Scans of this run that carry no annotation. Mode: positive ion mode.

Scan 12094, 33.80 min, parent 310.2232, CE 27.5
Large: 101.0603	97.0072	164.9211
Small: 59.0501	260.1880	294.8924	186.7808	64.0766	163.9574

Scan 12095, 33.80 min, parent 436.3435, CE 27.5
Large: 368.8227	164.9209	318.8464	97.0078	232.9081	360.8924	149.0237	90.9775	300.8354	356.8004	55.9216	207.9025
Small: 210.8341	156.8989

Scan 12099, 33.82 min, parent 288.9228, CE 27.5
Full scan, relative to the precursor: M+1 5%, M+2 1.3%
Large: 90.9773	220.9351

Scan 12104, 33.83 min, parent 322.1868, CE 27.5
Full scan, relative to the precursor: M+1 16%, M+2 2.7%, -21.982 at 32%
Large: 187.0967	97.0061	180.8953	157.0498	140.1306	202.1581	113.0115	107.9475	108.0945

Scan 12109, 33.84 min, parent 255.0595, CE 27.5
Large: 255.0587	195.1384	97.0067	95.0861	121.1018	109.1018	237.1848	135.1170	200.0838	103.0402	87.8615	55.9782	66.0130

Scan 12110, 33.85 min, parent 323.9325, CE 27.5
Large: 97.0080	149.0236	101.0601	87.0447	97.0053	83.0702	51.9556

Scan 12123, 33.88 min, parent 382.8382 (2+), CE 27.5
Large: 164.9208	65.7331	284.8704	97.0061
Small: 65.7351	97.0094	624.5331	426.5638	523.1874	504.7827	543.1951	312.2310	453.3861	502.9052	71.6717	595.0551	163.7476	282.8476

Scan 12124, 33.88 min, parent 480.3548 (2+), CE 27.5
Large: 97.0058	97.0090	90.9772	342.9636	444.2921	164.9213	683.1463	419.9588	429.5840	341.6801	100.5216	106.0276	67.8002

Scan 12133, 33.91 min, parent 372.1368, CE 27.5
Large: 66.0491	66.0512	98.9848	97.0064	327.0777	174.9926	90.9773	251.0004	195.9719
Small: 87.0926

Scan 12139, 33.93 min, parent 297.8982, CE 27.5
Large: 97.0058	97.0087	149.1781	171.1555

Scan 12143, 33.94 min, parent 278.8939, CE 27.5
Large: 149.0237	80.9486	164.9208	209.0810	57.0708
Small: 191.0703	90.9773	97.0075	101.0603

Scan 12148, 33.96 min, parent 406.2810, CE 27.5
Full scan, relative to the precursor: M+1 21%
Large: 164.9207	185.0810	97.0085	325.6730	262.8883	142.9388	90.9774	238.2040	161.0062	129.0185	229.0400
Small: 238.9838	76.0522	139.8911	213.8564	289.8976	53.0605	75.9512

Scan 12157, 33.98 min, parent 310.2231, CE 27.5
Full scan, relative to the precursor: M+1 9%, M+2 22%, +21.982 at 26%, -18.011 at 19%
Large: 101.0603	164.9205	97.0081
Small: 112.9897	221.8679	308.3091	248.2561	232.2199	134.9291	59.0501	93.9884	79.0880

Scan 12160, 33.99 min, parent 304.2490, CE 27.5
Large: 90.9773	97.0076	111.1174	218.1176	162.0777	203.9746	284.7224	167.0712	60.0241

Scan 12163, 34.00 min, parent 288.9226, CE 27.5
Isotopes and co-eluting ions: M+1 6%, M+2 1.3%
Large: 90.9773	220.9351

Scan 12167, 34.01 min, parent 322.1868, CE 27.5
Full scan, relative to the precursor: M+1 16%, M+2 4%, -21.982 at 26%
Large: 97.0073	187.0973	247.8134	289.7358	192.8406	119.1607	99.0943	64.0191	145.8817	110.1516	82.0240

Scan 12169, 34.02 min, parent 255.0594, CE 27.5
Large: 255.0591	195.1389	97.0085	95.0863	67.0550	135.1169	99.0811	98.9850	97.0059	247.8578	149.1333	205.9124	237.1862	236.9749	206.0991	164.0763	106.0737	112.1079

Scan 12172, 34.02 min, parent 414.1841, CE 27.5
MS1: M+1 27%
Large: 66.0586	97.0065	97.0096	66.0606
Small: 164.9210	97.0474	115.0066	50.9993	161.9982

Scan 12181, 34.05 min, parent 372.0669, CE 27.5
Large: 97.0086	97.0056	327.0788	98.9846	186.1635	321.3696	295.9463	118.9538	142.8672

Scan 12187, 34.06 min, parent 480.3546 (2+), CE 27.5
Large: 97.0067	90.9773	282.9053	212.7751	771.7443	757.6763	798.3213	160.9110	342.6178	431.4466	393.8491	696.3418	357.0685	343.2636	255.7849	91.4744	132.9103	83.2227

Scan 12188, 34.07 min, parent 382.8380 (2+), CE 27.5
Large: 164.9208	65.8490	284.8698	97.0077	65.8510
Small: 742.0063	304.6221	244.3771	339.2031	507.3868	172.4614	413.5555	620.2546	302.3998	224.7169	57.2789	151.3471	109.8458

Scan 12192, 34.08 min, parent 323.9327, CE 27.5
Large: 149.0238	97.0079	101.0602	57.0707	219.8198	205.8581	114.9602	119.9531	145.8557

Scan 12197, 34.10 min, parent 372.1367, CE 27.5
Large: 66.0500	97.0078	174.9926	98.9848
Small: 230.1404	316.9278	90.9772	175.9769	171.8500	342.2267	140.1398	98.1086	215.2487	206.0333	116.0278

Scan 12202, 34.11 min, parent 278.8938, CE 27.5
Large: 149.0237	80.9486	164.9208	57.0708	209.0813
Small: 191.0706	101.0602	167.0341	90.9773	87.0447

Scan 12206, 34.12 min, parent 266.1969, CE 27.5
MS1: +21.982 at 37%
Large: 161.0600	101.0602	97.0086	87.0447	115.0759	159.1172	59.0499	220.1340	78.0858	198.2344	195.9187	228.9908	152.1854	112.1146	185.0404	71.1025

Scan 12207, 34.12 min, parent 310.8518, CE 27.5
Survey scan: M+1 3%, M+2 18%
Large: 164.9209
Small: 97.0083	241.0500	97.0056	101.0601	54.9895	144.8933

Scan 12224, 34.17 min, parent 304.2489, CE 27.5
Large: 90.9773	111.1174	164.9212	97.0087	97.0060	165.8376	218.1347	250.9608	165.8718	149.1620

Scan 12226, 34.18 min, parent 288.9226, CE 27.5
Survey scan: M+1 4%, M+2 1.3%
Large: 90.9773	220.9350

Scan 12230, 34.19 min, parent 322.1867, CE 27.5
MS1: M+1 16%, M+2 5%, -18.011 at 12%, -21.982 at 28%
Large: 97.0076	187.0968	157.0499	90.9774	143.0707	127.1050	101.1398

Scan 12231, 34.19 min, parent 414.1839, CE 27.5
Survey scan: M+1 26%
Large: 97.0062	164.9211	287.2709	327.0773	68.0316

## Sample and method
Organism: Homo sapiens
Instrument: Thermo Q Exactive Orbitrap
Material: Adipocyte spheroids
Method: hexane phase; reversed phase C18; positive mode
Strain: TERT-hWA
Treatment: adipogenic differentiation cocktail
Extract: hexane phase
Time: day 19
Study: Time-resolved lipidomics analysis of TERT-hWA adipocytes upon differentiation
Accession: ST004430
